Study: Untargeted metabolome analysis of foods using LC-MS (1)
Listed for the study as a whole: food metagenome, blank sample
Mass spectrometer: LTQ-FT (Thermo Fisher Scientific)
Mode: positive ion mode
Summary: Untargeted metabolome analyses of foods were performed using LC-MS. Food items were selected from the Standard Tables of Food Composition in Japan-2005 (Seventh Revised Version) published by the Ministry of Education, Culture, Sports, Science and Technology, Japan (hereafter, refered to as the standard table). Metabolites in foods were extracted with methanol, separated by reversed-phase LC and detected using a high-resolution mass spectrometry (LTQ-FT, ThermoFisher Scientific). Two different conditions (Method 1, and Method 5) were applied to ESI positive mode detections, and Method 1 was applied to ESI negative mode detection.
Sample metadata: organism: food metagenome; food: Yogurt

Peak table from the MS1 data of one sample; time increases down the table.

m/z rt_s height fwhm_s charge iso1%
614.738 3248 5.3e4 11 - -
747.086 3248 5.1e4 24 - -
1015.066 3248 3.8e4 19 - -
562.072 3248 3.7e4 24 - -
480.490 3248 3.3e4 15 - -
1030.785 3248 2.1e4 22 - -
1063.091 3252 2.2e5 22 2 108
1360.376 3252 2.1e5 22 - -
1020.028 3252 1.6e5 22 - -
670.870 3252 1.1e5 22 1 35
1015.564 3252 8.8e4 24 - -
805.845 3252 8.6e4 16 - -
964.823 3252 8.3e4 24 - -
805.641 3252 7.5e4 16 - -
517.715 3252 7.5e4 28 - -
562.950 3252 7.3e4 24 - -
750.202 3252 7.2e4 19 - -
843.092 3252 7.0e4 22 - -
447.265 3252 6.1e4 22 - -
967.415 3252 4.6e4 18 - -
560.320 3252 4.3e4 24 - -
675.749 3252 4.2e4 30 - -
520.711 3252 3.2e4 27 - -
1006.303 3252 3.0e4 19 - -
1022.521 3252 2.7e4 30 - -
1063.343 3255 3.2e5 19 - -
1020.279 3255 3.0e5 22 2 106
1021.032 3255 2.0e5 24 - -
1016.291 3255 1.9e5 22 2 95
1012.793 3255 1.5e5 22 2 67
1063.847 3255 1.4e5 22 - -
1016.047 3255 1.4e5 22 2 181
1062.841 3255 9.7e4 22 - -
671.704 3255 9.0e4 16 - -
962.238 3255 8.6e4 22 - -
447.708 3255 7.4e4 16 - -
806.040 3255 6.9e4 19 - -
561.195 3255 6.2e4 22 - -
673.220 3255 5.4e4 25 - -
447.819 3255 4.9e4 22 - -
1019.781 3255 4.4e4 27 - -
1127.629 3255 4.0e4 30 - -
519.209 3255 3.9e4 27 - -
612.642 3255 3.5e4 30 - -
560.759 3255 2.3e4 24 - -
1313.059 3258 7.1e4 16 - -
985.045 3258 5.2e4 15 - -
1313.425 3258 4.8e4 22 - -
1124.099 3258 4.3e4 24 - -
985.291 3258 4.1e4 19 - -
1024.783 3258 3.2e4 25 - -
520.336 3258 2.6e4 30 - -
1030.258 3262 1.8e4 12 - -
952.280 3265 6.5e4 17 1 26
952.532 3267 8.6e4 14 - -
1269.041 3267 4.0e4 17 3 206
1275.380 3267 3.4e4 21 - -
996.042 3270 2.4e4 22 - -
970.538 3280 1.9e5 20 3 174
1455.811 3280 4.2e4 22 - -
976.546 3280 3.5e4 20 - -
976.883 3280 2.6e4 18 - -
728.406 3280 2.2e4 19 2 63
1015.545 3284 2.5e4 24 - -
1011.069 3284 2.5e4 19 - -
963.297 3284 9.7e3 22 - -
1347.770 3288 1.4e5 16 - -
1015.790 3288 6.3e4 24 - -
1012.301 3288 4.0e4 22 2 63
1006.318 3288 3.0e4 17 - -
1050.327 3288 2.5e4 24 - -
1011.321 3288 1.6e4 14 - -
667.874 3288 1.6e4 12 - -
1010.552 3288 1.2e4 15 - -
266.232 3288 7.5e3 363 - -
613.692 3288 7.2e3 29 - -
1025.786 3288 5.7e3 17 - -
1046.073 3290 2.0e5 19 2 68
1045.820 3290 1.8e5 19 2 116
1045.567 3290 7.4e4 19 - -
1016.041 3290 7.4e4 24 - -
1354.383 3290 5.7e4 19 - -
1008.554 3290 3.0e4 22 - -
613.787 3290 2.6e4 25 - -
1008.796 3290 1.8e4 24 - -
1009.052 3290 1.5e4 19 - -
560.760 3290 1.1e4 19 - -
445.268 3290 1.0e4 14 - -
483.069 3290 9.0e3 22 - -
1199.615 3292 1.5e5 20 1 69
1050.587 3292 2.2e4 12 - -
1051.860 3292 2.1e4 19 - -
1020.302 3292 1.5e4 19 - -
967.423 3292 1.2e4 36 - -
520.462 3292 7.5e3 25 - -
600.309 3295 1.3e5 20 2 79
1024.305 3295 2.3e4 12 2 69
1024.562 3295 2.1e4 17 - -
980.804 3295 2.0e4 19 - -
410.237 3295 6.6e3 61 - -
981.053 3297 1.6e4 14 - -
1197.673 3297 9.4e3 14 - -
520.712 3297 9.2e3 16 - -
893.147 3306 1.4e4 12 - -
892.479 3306 9.1e3 12 1 65
966.121 3306 6.8e3 16 - -
199.029 3306 5.5e3 56 - -
1125.877 3306 5.4e3 22 - -
343.268 3306 4.8e3 54 - -
1010.538 3309 1.1e4 17 - -
964.012 3309 9.0e3 20 - -
849.458 3311 5.4e3 39 - -
983.736 3317 7.0e3 18 - -
1041.327 3321 2.8e4 14 2 79
963.288 3321 1.4e4 95 - -
1041.075 3321 1.0e4 12 - -
784.455 3321 1.0e4 15 3 141
964.812 3321 9.8e3 46 - -
1041.581 3323 3.6e4 18 - -
1042.080 3323 1.4e4 14 - -
1120.593 3323 7.0e3 43 - -
560.757 3323 5.0e3 30 - -
371.224 3323 4.8e3 50 - -
675.747 3326 6.4e3 84 - -
677.019 3326 5.9e3 66 - -
440.265 3326 4.5e3 17 - -
1010.553 3329 6.8e3 19 - -
1010.807 3331 9.7e3 27 - -
1381.012 3331 6.7e3 24 - -
562.069 3331 5.8e3 56 - -
846.062 3331 5.5e3 27 - -
963.026 3334 7.4e3 56 - -
775.778 3336 8.3e3 66 - -
1027.041 3342 2.3e4 16 - -
1026.786 3342 2.3e4 16 2 95
963.790 3342 1.5e4 41 - -
1027.545 3342 1.3e4 12 - -
959.679 3342 8.4e3 19 - -
983.752 3342 7.9e3 30 - -
1026.550 3345 1.1e4 24 - -
563.832 3345 7.3e3 160 - -
520.712 3345 5.6e3 93 - -
1163.684 3345 5.4e3 17 - -
832.440 3348 1.7e4 14 2 102
977.282 3348 7.4e3 20 - -
691.365 3348 6.2e3 13 - -
849.440 3348 5.4e3 37 - -
376.233 3350 6.1e3 112 - -
1124.099 3353 6.5e3 70 - -
410.230 3353 5.4e3 10 - -
460.350 3353 4.8e3 36 - -
983.957 3358 7.5e3 67 - -
984.164 3358 4.9e3 14 - -
613.789 3360 1.1e4 30 - -
964.029 3365 9.8e3 20 - -
750.202 3365 7.7e3 19 - -
560.759 3365 5.6e3 28 - -
561.195 3367 8.2e3 73 - -
963.036 3367 7.8e3 41 - -
964.290 3367 7.7e3 16 - -
964.821 3370 8.7e3 30 - -
843.093 3370 8.3e3 95 - -
1023.777 3370 6.4e3 34 - -
962.241 3372 1.1e4 26 - -
1013.553 3372 8.2e3 18 - -
1092.335 3375 1.5e4 16 - -
360.237 3375 4.6e3 74 - -
1122.361 3378 5.4e3 26 - -
963.795 3380 1.2e4 12 - -
849.455 3383 5.1e3 34 - -
1010.568 3385 2.4e4 18 1 56
505.788 3385 1.7e4 15 2 61
1120.618 3385 7.2e3 37 - -
460.354 3387 5.3e3 32 - -
924.270 3387 4.7e3 15 - -
614.736 3393 6.4e3 49 - -
290.196 3393 6.3e3 69 - -
983.965 3393 5.0e3 34 - -
784.457 3393 5.0e3 16 3 182
410.238 3393 4.5e3 31 - -
287.221 3398 5.1e3 26 - -
775.783 3401 6.1e3 60 - -
408.280 3401 4.8e3 44 - -
677.013 3407 4.9e3 38 - -
776.455 3409 6.5e3 105 - -
849.698 3409 6.2e3 36 - -
1124.097 3411 4.6e3 18 - -
1095.839 3414 1.1e4 15 - -
519.209 3414 5.2e3 26 - -
1095.585 3416 1.6e4 15 - -
964.031 3416 9.1e3 26 - -
1127.621 3419 5.2e3 10 - -
737.384 3424 1.1e4 15 - -
963.034 3429 5.9e3 32 - -
964.818 3432 9.8e3 46 - -
264.232 3432 6.5e3 14 - -
963.282 3438 9.5e3 22 - -
612.643 3438 6.3e3 43 - -
983.966 3441 4.9e3 17 - -
964.027 3452 9.5e3 54 - -
516.298 3455 1.5e4 16 - -
1034.804 3458 1.3e4 12 - -
1034.553 3458 1.1e4 21 2 105
1124.114 3458 6.9e3 36 - -
1035.305 3460 5.4e3 14 - -
562.069 3460 4.5e3 51 - -
1120.601 3462 7.3e3 39 - -
983.558 3462 5.8e3 58 - -
963.287 3465 1.3e4 308 - -
964.815 3467 8.9e3 20 - -
959.672 3467 7.4e3 85 - -
974.539 3472 4.9e3 20 - -
776.453 3474 5.3e3 43 - -
962.238 3477 9.4e3 21 - -
560.317 3477 5.7e3 94 - -
533.208 3479 9.6e3 10 - -
547.221 3479 6.3e3 13 - -
561.192 3485 6.5e3 44 - -
318.190 3485 5.6e3 84 - -
984.175 3485 5.2e3 22 - -
849.444 3494 7.1e3 24 2 65
843.094 3496 8.7e3 19 - -
849.957 3496 5.2e3 16 - -
849.707 3496 4.9e3 21 - -
924.493 3503 6.2e3 31 - -
963.787 3510 1.2e4 171 - -
718.277 3513 7.1e3 15 - -
747.083 3513 6.8e3 103 - -
1124.105 3513 5.6e3 39 - -
984.160 3515 5.0e3 32 - -
962.239 3518 8.4e3 122 - -
964.816 3518 8.4e3 42 - -
332.207 3521 4.5e3 77 - -
1127.612 3523 6.5e3 15 - -
940.738 3523 4.8e3 17 - -
776.116 3525 6.6e3 101 - -
675.744 3525 4.9e3 50 - -
849.452 3528 4.6e3 19 - -
964.039 3530 8.0e3 27 - -
963.031 3532 6.8e3 78 - -
613.801 3537 8.7e3 26 - -
562.069 3540 6.9e3 72 - -
1120.614 3540 5.5e3 19 - -
563.829 3542 6.3e3 69 - -
612.643 3549 5.5e3 18 - -
983.761 3549 5.4e3 26 - -
369.208 3552 5.8e3 37 - -
483.067 3554 4.6e3 31 - -
964.047 3556 7.5e3 21 - -
1127.622 3556 5.4e3 28 - -
1124.098 3561 5.7e3 14 - -
849.695 3563 5.4e3 30 - -
964.026 3566 8.5e3 30 - -
1120.599 3568 6.6e3 21 - -
983.746 3570 5.7e3 14 - -
748.647 3570 5.6e3 30 - -
418.262 3575 6.4e3 21 - -
964.271 3575 4.6e3 26 - -
963.032 3577 5.2e3 43 - -
412.245 3584 7.4e3 17 - -
750.200 3584 7.2e3 127 - -
1199.614 3587 9.9e3 15 - -
517.715 3587 7.3e3 48 - -
600.310 3589 9.6e3 25 2 86
843.092 3589 8.1e3 69 - -
560.322 3589 5.5e3 124 - -
964.825 3592 9.4e3 33 - -
612.644 3592 6.0e3 29 - -
964.810 3594 8.0e3 17 - -
1381.021 3594 4.6e3 29 - -
832.384 3596 1.0e4 10 2 81
1124.105 3604 5.5e3 38 - -
839.162 3606 5.2e3 43 - -
519.209 3613 8.1e3 252 - -
940.737 3615 5.5e3 26 - -
560.315 3615 4.7e3 38 - -
967.429 3619 6.8e3 38 - -
963.032 3619 4.5e3 19 - -
964.028 3624 6.6e3 60 - -
320.207 3624 5.1e3 64 - -
306.190 3628 5.7e3 82 - -
516.970 3630 6.1e3 150 - -
945.728 3635 5.0e3 18 - -
959.660 3638 5.0e3 19 - -
730.843 3640 2.3e4 16 2 71
964.820 3640 8.7e3 52 - -
949.498 3643 1.1e4 14 - -
422.256 3643 6.7e3 179 - -
747.083 3648 5.9e3 110 - -
843.093 3651 8.7e3 46 - -
612.643 3651 6.9e3 117 - -
748.637 3651 6.0e3 87 - -
677.020 3651 5.9e3 87 - -
849.703 3651 4.8e3 13 - -
517.715 3654 6.8e3 15 - -
984.348 3658 4.9e3 24 - -
466.316 3661 7.1e4 18 1 29
483.343 3661 6.6e3 18 - -
959.671 3667 5.7e3 34 - -
1127.638 3669 5.1e3 31 - -
983.759 3677 7.3e3 68 - -
610.564 3677 4.8e3 125 - -
940.069 3683 2.2e4 16 3 105
563.832 3690 5.1e3 16 - -
392.228 3693 6.9e3 275 - -
1381.019 3695 4.7e3 18 - -
517.715 3698 7.9e3 62 - -
748.639 3701 5.3e3 55 - -
613.809 3703 8.7e3 45 - -
959.681 3703 5.7e3 40 - -
963.038 3705 7.0e3 62 - -
964.056 3705 6.1e3 21 - -
707.218 3705 4.6e3 55 - -
886.053 3722 2.8e4 17 3 121
964.828 3722 8.1e3 17 - -
1124.098 3722 5.7e3 33 - -
963.784 3728 1.0e4 68 - -
390.282 3728 4.9e3 20 - -
959.665 3731 6.0e3 13 - -
974.275 3733 4.7e3 31 - -
962.239 3738 7.8e3 145 - -
518.459 3738 4.6e3 94 - -
849.455 3740 5.3e3 9 - -
614.737 3743 7.4e3 286 - -
1120.609 3743 5.6e3 19 - -
677.018 3745 6.2e3 399 - -
563.832 3747 4.9e3 67 - -
612.644 3750 5.2e3 23 - -
613.816 3753 8.6e3 44 - -
244.190 3762 2.7e4 22 - -
748.640 3762 4.9e3 32 - -
461.198 3766 4.5e3 36 - -
964.822 3768 8.2e3 58 - -
518.463 3770 4.6e3 46 - -
963.793 3777 1.1e4 56 - -
963.041 3777 6.5e3 50 - -
959.668 3787 4.9e3 30 - -
847.059 3798 4.7e3 29 - -
673.221 3801 4.7e3 27 - -
612.643 3803 5.4e3 51 - -
563.835 3809 4.5e3 30 - -
1124.093 3814 4.9e3 22 - -
707.219 3819 6.3e3 87 - -
849.443 3823 4.9e3 46 - -
1124.108 3825 5.4e3 35 - -
458.273 3825 5.1e3 26 - -
963.788 3827 8.9e3 85 - -
963.536 3832 1.4e4 49 - -
334.186 3835 6.3e3 89 - -
348.201 3835 4.7e3 16 - -
272.258 3840 9.2e3 19 - -
519.209 3840 6.8e3 32 - -
624.395 3849 7.5e3 25 - -
517.715 3849 7.3e3 115 - -
396.259 3851 7.3e3 416 - -
614.736 3851 6.7e3 58 - -
849.687 3851 5.1e3 38 - -
675.744 3853 4.9e3 35 - -
242.035 3855 9.8e3 22 - -
843.093 3855 9.1e3 140 - -
200.237 3857 3.3e4 19 1 12
931.483 3857 6.7e3 19 - -
619.791 3857 4.8e3 12 - -
518.460 3857 4.7e3 20 - -
750.200 3860 6.6e3 89 - -
964.817 3863 8.9e3 59 - -
519.210 3876 7.0e3 11 - -
516.972 3876 6.8e3 159 - -
560.320 3876 6.0e3 113 - -
562.070 3887 7.7e3 125 - -
967.400 3892 6.5e3 33 - -
563.831 3892 4.8e3 139 - -
215.127 3894 5.0e3 44 - -
517.716 3899 6.9e3 105 - -
304.284 3902 8.8e3 18 - -
964.035 3915 7.3e3 26 - -
378.248 3917 1.4e4 786 - -
750.199 3923 6.4e3 40 - -
516.973 3925 5.7e3 31 - -
967.411 3928 6.9e3 39 - -
959.681 3928 5.6e3 53 - -
322.185 3935 9.8e3 66 - -
1127.621 3935 5.6e3 39 - -
1124.100 3935 5.3e3 13 - -
399.179 3937 5.9e3 411 - -
214.253 3939 7.7e4 20 1 13
747.086 3939 5.7e3 202 - -
552.411 3942 6.5e3 20 - -
336.201 3945 4.8e3 65 - -
346.295 3948 4.9e3 26 - -
518.464 3950 4.8e3 53 - -
440.267 3953 9.3e3 879 - -
304.284 3960 1.2e4 22 - -
675.747 3960 5.1e3 139 - -
229.162 3966 5.2e3 49 - -
843.091 3978 7.7e3 65 - -
519.209 3978 7.2e3 154 - -
394.244 3978 4.9e3 124 - -
380.228 3981 6.1e3 92 - -
750.204 3986 6.2e3 29 - -
